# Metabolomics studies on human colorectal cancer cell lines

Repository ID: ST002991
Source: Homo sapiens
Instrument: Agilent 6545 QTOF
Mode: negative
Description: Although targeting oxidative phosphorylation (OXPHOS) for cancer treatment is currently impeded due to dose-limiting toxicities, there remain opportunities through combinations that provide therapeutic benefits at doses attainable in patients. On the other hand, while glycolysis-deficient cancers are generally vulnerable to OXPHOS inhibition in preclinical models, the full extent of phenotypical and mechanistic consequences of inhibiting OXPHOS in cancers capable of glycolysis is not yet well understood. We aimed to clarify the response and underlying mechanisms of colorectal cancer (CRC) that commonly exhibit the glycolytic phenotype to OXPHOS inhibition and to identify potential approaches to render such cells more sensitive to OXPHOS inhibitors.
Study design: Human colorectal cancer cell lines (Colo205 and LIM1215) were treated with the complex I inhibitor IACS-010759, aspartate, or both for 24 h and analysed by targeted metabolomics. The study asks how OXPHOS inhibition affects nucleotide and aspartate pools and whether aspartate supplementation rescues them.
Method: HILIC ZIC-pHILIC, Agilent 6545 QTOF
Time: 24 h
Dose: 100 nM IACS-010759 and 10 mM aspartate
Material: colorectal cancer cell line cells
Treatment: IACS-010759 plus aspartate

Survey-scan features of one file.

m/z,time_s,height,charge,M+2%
257.924,1121,2.3e3,-,-
1055.012,1121,2.0e3,-,-
116.020,1122,5.4e3,-,-
384.955,1122,2.2e3,-,-
72.018,1122,2.1e3,-,-
181.007,1122,1.9e3,-,-
331.000,1122,2.0e3,-,-
72.994,1123,3.9e3,-,-
87.021,1123,2.5e3,-,-
275.021,1123,2.0e3,-,-
236.988,1124,8.6e3,-,-
96.990,1124,4.5e3,-,-
237.005,1124,4.5e3,-,-
135.033,1125,7.4e3,-,-
444.995,1125,1.9e3,-,-
154.996,1125,7.5e3,-,-
302.928,1125,2.3e3,-,-
1054.011,1127,6.7e3,-,-
87.009,1127,4.7e3,-,-
314.964,1127,2.4e3,-,-
73.004,1127,2.0e3,-,-
217.991,1128,2.1e3,-,-
281.002,1128,2.0e3,-,-
462.932,1128,1.9e3,-,-
400.889,1129,2.7e3,-,-
155.011,1129,3.2e3,-,-
402.993,1130,2.9e3,-,-
566.048,1131,2.0e3,-,-
238.997,1131,1.8e3,-,-
562.899,1132,1.9e3,-,-
193.035,1134,2.7e3,-,-
403.016,1134,1.9e3,-,-
603.988,1135,2.1e3,-,-
560.899,1137,4.1e3,-,-
156.948,1137,4.7e3,-,-
271.999,1138,1.9e3,-,-
587.027,1139,2.6e3,-,-
120.053,1139,4.0e3,-,-
337.925,1139,3.3e3,-,-
417.094,1139,3.0e3,1,-
257.930,1141,2.7e3,-,-
281.003,1141,2.3e3,-,-
194.939,1141,3.0e3,-,-
156.945,1143,5.3e3,-,-
156.959,1143,3.1e3,-,-
135.985,1143,1.9e3,-,-
259.921,1144,2.3e3,-,-
231.005,1145,2.3e3,-,-
430.972,1145,1.9e3,-,-
238.998,1145,1.9e3,-,-
189.050,1146,2.6e3,-,-
336.920,1147,2.0e3,-,-
306.098,1147,1.8e3,-,-
234.925,1149,4.7e3,-,-
391.907,1150,2.7e3,1,-
400.890,1150,1.9e3,-,-
234.922,1150,5.6e3,-,-
260.922,1150,1.9e3,-,-
189.052,1152,2.6e3,-,-
111.001,1152,2.4e3,-,-
156.960,1153,3.2e3,-,-
444.996,1154,2.7e3,-,-
239.157,1154,2.1e3,-,-
425.080,1155,2.2e3,1,-
394.997,1156,2.4e3,-,-
313.951,1156,2.2e3,-,-
440.131,1156,2.2e3,-,-
92.996,1156,1.9e3,-,-
259.041,1157,3.7e3,-,-
242.980,1157,2.6e3,-,-
238.996,1158,2.2e3,-,-
214.914,1158,2.8e3,-,-
560.900,1159,4.0e3,-,-
313.951,1159,2.0e3,-,-
173.974,1160,8.2e3,-,-
259.022,1160,6.7e3,-,-
130.993,1160,3.9e3,-,-
234.925,1161,6.2e3,-,-
603.986,1161,2.3e3,-,-
199.954,1161,2.3e3,-,-
417.094,1162,3.5e3,-,-
370.868,1162,2.4e3,-,-
233.020,1162,2.1e3,-,-
331.000,1162,2.0e3,-,-
144.991,1163,2.0e3,-,-
190.014,1164,4.5e3,-,-
352.098,1165,3.9e3,-,-
137.937,1165,2.7e3,-,-
233.924,1166,7.9e3,-,-
234.940,1166,3.3e3,-,-
196.903,1167,2.3e3,-,-
132.045,1167,2.2e3,-,-
594.961,1167,2.2e3,-,-
292.911,1168,4.7e3,-,-
257.929,1168,2.9e3,-,-
350.869,1168,2.7e3,-,-
293.890,1168,2.6e3,-,-
170.997,1168,2.1e3,-,-
310.901,1169,6.1e3,-,-
238.979,1169,4.5e3,-,-
